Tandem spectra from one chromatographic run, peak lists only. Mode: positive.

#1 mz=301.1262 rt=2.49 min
81.069:2 97.063:2 120.081:2 133.094:2 144.105:1 178.994:2 181.055:1 183.999:1 195.127:2 215.086:1 221.103:2 223.068:5 227.050:2 227.209:1 243.119:2 243.902:1 277.001:3 283.176:3 283.265:2 284.178:2 299.160:4 301.126:100

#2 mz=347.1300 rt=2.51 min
101.058:5 123.116:4 128.988:5 129.971:4 149.008:4 149.030:4 156.061:3 163.094:4 164.066:5 173.090:5 205.092:5 215.057:4 227.086:3 243.065:3 259.087:5 260.851:3 263.041:5 271.984:4 275.106:4 303.111:9 306.048:7 314.374:4 316.695:5 328.217:7 331.023:5 331.123:5 345.158:9 347.133:100

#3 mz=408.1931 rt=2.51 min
109.098:2 116.155:4 211.060:3 217.114:2 238.930:3 251.074:3 252.057:3 273.084:3 275.117:7 305.158:10 319.145:3 321.123:4 363.164:16 363.688:3 364.171:4 365.153:4 405.375:2 408.192:100

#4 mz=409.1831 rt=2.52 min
363.166:3 407.188:100 409.184:64

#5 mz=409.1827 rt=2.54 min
349.184:10 350.187:1 407.189:100 409.185:20

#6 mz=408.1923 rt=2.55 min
349.183:48 350.187:8 408.193:100

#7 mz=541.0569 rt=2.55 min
92.049:2 108.044:2 156.011:44 157.014:4 158.010:1 177.974:1 271.031:100 272.033:11 273.028:11

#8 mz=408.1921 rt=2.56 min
349.182:45 350.183:8 408.192:100

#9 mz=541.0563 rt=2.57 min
133.082:1 138.129:1 156.011:53 157.014:5 177.977:1 271.031:100 271.115:1 272.033:17 273.031:7 347.175:1 459.275:3

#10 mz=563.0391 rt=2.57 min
165.991:3 195.117:3 215.049:3 235.976:2 241.074:6 243.106:2 270.983:3 285.118:2 292.048:3 292.961:3 293.013:100 294.014:16 295.009:7 311.021:8 321.036:2 323.063:2 349.025:2 359.069:3 360.403:3 388.001:2 395.221:3 470.488:2 481.263:34 482.265:10 486.199:3 507.158:2 560.244:2 561.202:3

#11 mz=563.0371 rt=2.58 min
159.119:4 195.035:4 217.083:5 236.914:4 238.093:4 271.033:5 271.942:7 289.023:5 293.015:100 294.013:14 311.025:10 313.031:4 314.143:5 321.034:4 329.079:4 380.983:4 381.105:6 391.203:4 399.069:4 401.089:4 425.103:5 442.082:4 443.099:4 463.265:6 481.264:88 482.263:28 560.218:4 561.315:4

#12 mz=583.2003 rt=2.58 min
109.009:6 142.081:8 164.922:5 193.018:4 211.026:5 241.091:5 249.050:5 271.037:12 308.970:5 315.190:5 322.920:10 359.177:5 372.188:6 379.134:8 385.124:4 400.921:4 417.096:4 463.252:7 464.249:6 465.256:7 477.134:5 481.048:4 481.299:6 482.274:6 525.101:7 580.196:4 581.215:5 583.201:100

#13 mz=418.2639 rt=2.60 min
89.059:100 103.039:100 104.040:45 121.100:37 122.061:45 163.101:52 175.098:69 193.034:35 203.081:40 221.133:50 253.989:69 276.986:39 278.966:47 299.099:39 313.099:39 322.881:66 327.195:39 341.182:42 352.204:37 363.161:52 364.013:55 371.225:52 397.085:40 399.181:90 401.244:45 415.247:35 416.189:47 416.217:35

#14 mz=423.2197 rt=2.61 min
87.041:8 101.101:7 109.989:6 130.083:7 130.998:7 149.015:6 176.997:7 194.998:6 201.865:5 227.196:8 250.906:7 270.993:14 282.231:12 288.927:5 305.160:11 318.902:10 363.218:7 375.217:10 377.010:11 385.101:13 387.445:6 391.180:5 395.072:5 407.884:5 421.138:10 421.169:56 421.699:12 423.221:100

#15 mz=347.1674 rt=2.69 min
147.048:2 151.147:2 195.091:2 204.070:3 239.055:2 251.012:3 254.111:3 270.293:2 285.168:2 287.155:2 289.066:3 290.152:2 293.148:3 301.024:3 304.208:3 324.093:2 345.150:19 345.235:3 347.166:100

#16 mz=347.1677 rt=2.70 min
95.047:2 135.022:2 140.068:1 163.030:1 175.025:1 186.078:2 227.059:2 232.998:2 238.051:2 256.132:1 279.130:1 279.977:1 283.243:1 287.116:1 287.139:1 301.129:1 304.073:1 314.042:2 317.067:1 332.037:2 342.120:1 345.150:14 347.168:100

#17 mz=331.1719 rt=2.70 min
111.043:7 116.100:8 131.093:10 169.085:8 170.116:8 187.147:7 202.965:7 204.114:6 222.039:7 224.104:4 227.220:6 246.217:4 252.018:8 257.104:4 274.016:6 291.030:6 297.885:7 301.914:9 307.200:6 309.026:8 323.148:7 329.037:5 331.175:100

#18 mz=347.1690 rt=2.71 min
86.093:4 123.100:4 144.076:4 145.016:3 149.061:3 171.035:5 174.881:4 199.089:3 203.082:3 205.120:3 218.165:3 219.192:3 248.755:8 255.112:3 257.139:3 258.052:4 287.120:7 289.961:3 293.139:3 317.058:6 320.298:6 326.071:4 340.846:3 345.150:11 345.224:2 347.166:100

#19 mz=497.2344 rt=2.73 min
393.209:2 394.213:2 451.213:2 495.096:1 495.143:2 495.240:100 497.236:55

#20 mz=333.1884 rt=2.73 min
89.058:3 147.081:3 148.066:3 167.024:3 175.029:3 249.050:3 250.148:3 253.018:4 257.015:3 259.074:7 267.007:2 269.121:3 301.999:3 323.913:4 331.104:21 333.190:100

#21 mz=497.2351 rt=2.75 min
495.241:100 497.236:71

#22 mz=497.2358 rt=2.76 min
437.236:10 438.238:1 495.242:100 497.236:20

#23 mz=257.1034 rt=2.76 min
89.056:13 133.086:11 146.048:11 147.039:16 147.833:8 148.058:11 158.971:12 160.047:28 160.988:15 161.066:10 162.994:8 175.068:11 177.007:7 177.042:9 179.000:11 182.060:19 183.078:19 184.852:8 190.957:8 199.057:8 204.069:8 205.015:30 219.029:8 222.018:9 225.086:10 226.087:8 249.039:12 257.102:100

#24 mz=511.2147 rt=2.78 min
132.088:2 134.088:2 185.116:2 233.074:2 251.075:2 257.092:2 262.132:2 289.085:2 304.118:2 373.032:2 381.693:2 388.718:2 405.112:2 410.167:2 421.132:2 451.223:6 452.213:2 453.187:2 458.469:2 462.230:2 465.125:2 465.207:2 467.065:2 475.228:2 502.220:2 508.214:3 509.221:100 511.216:54

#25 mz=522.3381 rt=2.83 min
87.043:2 89.059:43 90.063:2 107.071:1 131.071:1 133.085:45 134.088:3 175.095:2 177.112:22 178.115:2 221.139:7 265.164:5 271.132:3 283.176:2 309.191:3 327.201:1 353.217:2 371.225:1 397.243:1 415.255:2 459.280:3 503.307:100 504.310:23 505.313:5 520.333:89 522.338:4

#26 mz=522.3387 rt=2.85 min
87.043:3 89.059:39 90.062:1 107.070:1 131.070:2 133.086:38 134.089:2 175.097:2 177.112:21 178.115:3 221.137:6 222.140:1 265.165:4 271.132:2 283.172:2 309.192:3 327.200:2 353.218:2 397.242:1 415.254:2 459.280:3 503.306:100 504.310:21 505.313:4 520.333:85 522.337:4

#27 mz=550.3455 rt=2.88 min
89.061:17 103.038:46 121.103:10 126.052:10 133.088:24 175.095:19 188.153:11 242.930:9 265.175:9 275.100:10 280.156:10 319.141:9 359.109:16 391.169:12 399.857:11 409.117:11 437.248:14 454.313:12 482.383:10 493.687:10 495.238:22 531.266:53 532.209:11 532.282:11 546.581:10 548.158:10 548.290:100 548.383:11

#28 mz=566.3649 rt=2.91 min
87.044:2 89.059:30 90.063:1 131.071:1 133.086:36 134.089:2 175.095:1 177.112:12 178.116:1 221.138:4 265.164:2 309.190:2 353.217:1 503.307:2 547.333:69 548.334:16 549.335:4 564.359:100 566.365:6

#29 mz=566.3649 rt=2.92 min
87.043:3 89.059:28 90.063:1 131.069:2 133.085:33 134.088:2 175.097:2 177.112:17 178.115:2 221.138:4 265.166:2 293.143:1 309.187:2 353.216:2 459.279:1 503.304:2 547.332:69 548.336:17 549.338:4 564.358:100 566.367:6

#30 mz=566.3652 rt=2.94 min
87.043:3 89.059:37 90.062:2 117.090:1 131.071:1 133.086:40 134.089:3 175.095:1 177.112:15 178.115:2 221.138:4 265.166:3 283.174:1 309.193:1 327.204:1 353.225:1 371.228:1 441.273:1 503.310:2 529.325:1 547.332:66 548.337:17 549.340:5 564.284:2 564.358:100 566.364:6

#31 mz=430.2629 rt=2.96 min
87.044:71 88.045:6 89.057:21 103.041:7 104.079:6 109.106:8 124.082:8 132.073:6 133.088:20 134.089:10 145.054:8 149.079:7 177.059:7 177.116:14 202.943:6 211.098:6 213.999:6 221.131:8 253.094:6 263.154:6 297.175:6 336.962:6 384.207:13 384.242:8 413.240:100 424.250:7 428.249:20 430.263:45

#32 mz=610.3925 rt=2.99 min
87.043:2 89.059:24 131.070:1 133.085:28 134.089:2 175.095:1 177.112:12 178.116:1 221.136:3 265.167:2 353.216:1 547.333:1 591.359:45 592.362:13 593.360:2 608.385:100 610.391:5

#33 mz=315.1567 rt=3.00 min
89.059:2 144.076:1 145.018:2 152.060:1 161.065:3 163.029:4 177.109:1 181.038:2 183.082:2 188.111:2 189.039:2 196.084:2 205.037:2 205.092:3 207.054:7 218.098:3 227.105:2 233.067:3 240.117:3 249.118:2 251.080:11 252.086:1 262.123:1 271.129:3 277.093:6 293.144:14 303.111:2 315.156:100

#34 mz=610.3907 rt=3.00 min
87.043:3 89.059:27 131.070:2 133.085:28 134.089:2 177.112:13 178.117:1 221.139:3 265.165:2 309.190:1 353.217:1 547.329:1 591.358:49 592.362:14 593.365:3 608.385:100 610.391:7

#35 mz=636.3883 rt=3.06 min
87.043:9 89.059:79 90.063:5 131.069:5 133.085:100 134.089:4 175.096:5 177.112:60 178.116:5 219.124:3 221.137:18 222.140:3 265.163:7 266.165:3 283.177:5 309.191:9 327.202:5 353.218:9 371.229:2 397.242:6 415.252:2 441.271:5 485.294:4 503.302:4 547.333:4 591.366:6 592.361:2 636.390:48

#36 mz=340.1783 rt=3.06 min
89.060:1 107.069:1 109.100:1 131.067:1 133.083:2 177.113:1 188.108:1 189.042:1 195.123:1 197.092:1 199.091:1 215.104:1 221.140:1 232.139:1 234.844:1 316.157:1 320.214:1 330.684:1 332.245:1 337.675:1 338.171:3 340.178:100

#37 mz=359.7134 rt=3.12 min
89.060:100 131.080:7 133.085:46 144.077:38 163.026:8 166.091:77 175.098:9 177.111:32 188.102:50 189.048:8 196.087:7 205.090:9 207.057:12 210.116:12 218.099:13 232.130:13 233.072:12 251.078:17 254.145:15 262.122:13 277.093:7 283.176:8 287.144:8 337.170:22 337.670:14 339.167:7 351.204:46 351.703:13

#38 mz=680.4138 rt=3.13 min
87.042:12 89.059:80 90.063:4 131.069:9 133.085:100 134.088:4 175.095:8 177.112:50 178.117:7 219.124:8 221.139:17 222.142:3 223.147:3 263.150:3 265.165:10 283.178:3 309.188:9 327.203:4 353.218:7 371.229:5 397.242:10 415.255:5 441.270:7 547.336:4 573.341:3 591.363:4 635.382:6 680.414:52

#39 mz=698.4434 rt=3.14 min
87.043:3 89.059:23 90.062:2 131.071:1 133.086:24 134.090:2 175.095:2 177.111:9 221.137:2 353.216:1 441.266:1 635.390:1 679.410:27 680.417:8 681.424:2 696.439:100 698.446:7

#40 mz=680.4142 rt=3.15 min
87.043:15 89.059:83 103.037:6 107.069:4 113.061:4 131.069:8 133.085:100 134.091:9 159.101:3 175.094:10 177.112:55 221.139:22 239.142:4 265.167:19 283.185:3 309.203:7 327.073:3 353.215:11 371.230:5 394.695:4 397.248:11 485.295:6 520.044:4 547.341:5 591.359:7 635.390:7 636.389:3 680.416:67

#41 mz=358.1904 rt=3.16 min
87.040:19 89.059:100 103.037:19 117.090:13 131.069:21 133.085:77 135.094:14 144.075:44 147.065:13 151.069:32 166.094:23 173.080:46 188.102:19 195.074:14 195.094:15 199.128:15 205.087:16 207.058:13 210.117:66 218.947:14 221.135:33 231.091:16 233.067:23 251.076:14 252.089:13 304.150:14 311.118:15 317.104:14

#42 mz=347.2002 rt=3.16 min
87.043:13 89.058:79 90.064:6 103.036:17 107.083:5 111.074:7 124.079:28 131.072:12 133.086:100 137.130:6 140.077:6 144.072:5 146.095:8 155.101:17 168.104:5 177.111:52 191.085:10 199.125:23 201.145:7 209.107:5 225.091:20 226.100:7 227.125:8 243.145:5 283.177:7 284.867:7 285.103:6 345.220:6

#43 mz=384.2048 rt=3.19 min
87.041:1 89.060:8 90.059:1 107.084:1 133.086:6 134.090:2 144.077:2 163.026:1 166.091:4 177.111:2 188.103:3 189.043:1 189.101:1 199.098:1 210.117:3 217.102:1 232.128:1 254.147:1 261.247:1 277.094:1 283.179:1 359.679:1 360.188:1 373.217:2 373.716:2 381.701:7 382.198:3 384.205:100

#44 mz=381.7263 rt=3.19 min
89.059:100 90.062:4 124.082:4 131.069:6 133.085:82 139.051:4 144.077:34 155.096:4 166.090:35 177.112:32 188.103:39 207.054:10 210.114:23 221.136:10 232.126:24 233.069:6 233.126:4 240.116:6 251.081:5 254.139:8 277.090:6 283.184:5 306.153:6 359.185:17 359.685:6 362.736:6 373.213:33 373.719:14

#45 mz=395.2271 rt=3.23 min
87.044:4 89.059:100 102.066:3 111.073:2 124.082:2 133.085:77 134.089:7 144.077:40 146.094:4 155.098:10 166.090:28 177.111:43 178.115:4 188.102:26 199.123:8 210.116:12 221.138:15 232.127:9 239.149:3 243.121:3 254.140:4 261.130:3 265.159:2 283.177:4 384.233:6 384.740:3 385.239:3 395.224:6

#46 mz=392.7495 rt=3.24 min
80.053:6 87.043:8 89.059:100 102.066:10 124.081:10 131.068:5 133.085:68 134.087:3 144.078:17 146.089:4 155.099:16 166.090:24 175.092:5 177.112:53 186.118:3 188.104:10 199.125:15 210.118:8 221.136:19 232.128:3 243.150:14 254.137:3 265.164:5 283.174:5 327.198:3 353.218:3 384.239:13 391.193:10

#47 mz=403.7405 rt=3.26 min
87.042:12 89.058:68 102.068:10 103.039:26 129.051:8 131.069:7 133.085:100 144.078:36 151.065:21 166.091:75 173.082:15 177.112:38 178.116:7 188.102:48 195.089:10 210.115:28 217.108:9 221.139:16 232.128:32 235.118:9 254.142:13 265.165:10 276.159:11 284.177:9 381.198:14 384.735:10 395.228:57 395.728:13

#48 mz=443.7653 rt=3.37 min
80.054:13 87.045:15 89.058:96 90.061:9 103.039:73 109.059:7 133.085:100 144.078:26 146.085:13 147.063:15 166.092:28 168.112:7 173.081:10 177.113:41 178.095:7 191.082:11 199.126:9 221.073:7 221.137:40 243.061:7 254.148:20 255.144:8 262.140:7 265.166:10 270.150:8 405.277:8 406.099:8 417.088:7

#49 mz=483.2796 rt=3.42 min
87.042:9 89.059:89 90.063:7 102.067:5 124.080:4 131.069:5 133.085:100 134.089:4 144.077:24 155.100:9 166.090:49 175.096:7 177.112:57 178.114:6 188.104:36 199.126:10 210.116:23 221.138:25 232.129:20 243.153:8 254.144:9 265.164:6 276.155:5 283.172:5 309.186:4 472.792:5 480.250:4 483.279:8

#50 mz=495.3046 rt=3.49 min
80.054:10 87.043:15 89.059:84 90.063:4 91.066:3 102.067:17 107.069:5 111.074:4 124.081:13 131.069:6 133.086:100 134.090:8 146.095:12 155.100:23 168.107:9 175.102:3 177.111:60 178.117:3 199.127:21 221.138:23 222.145:3 243.149:4 244.153:4 265.167:4 283.179:4 311.215:3 327.207:3 493.265:4

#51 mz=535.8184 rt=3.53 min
80.054:14 87.044:4 89.059:82 90.064:4 102.067:5 103.039:4 124.081:11 133.086:100 134.087:6 146.094:6 155.098:18 166.087:6 175.095:9 177.112:59 178.114:6 188.101:8 195.091:5 199.125:20 210.120:5 221.141:20 232.129:6 243.155:8 265.168:6 276.153:4 309.190:4 527.305:14 527.813:8 535.821:12

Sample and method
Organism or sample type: Homo sapiens
Instrument: maXis impact HD
Preparation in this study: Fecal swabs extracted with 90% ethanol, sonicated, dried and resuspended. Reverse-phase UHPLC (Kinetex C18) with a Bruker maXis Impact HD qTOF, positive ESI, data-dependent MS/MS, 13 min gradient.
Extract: 90% ethanol-water
Material: stool (fecal swab)
Method: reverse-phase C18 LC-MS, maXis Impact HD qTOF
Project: American Gut Phase 1 - Metabolomics
MassIVE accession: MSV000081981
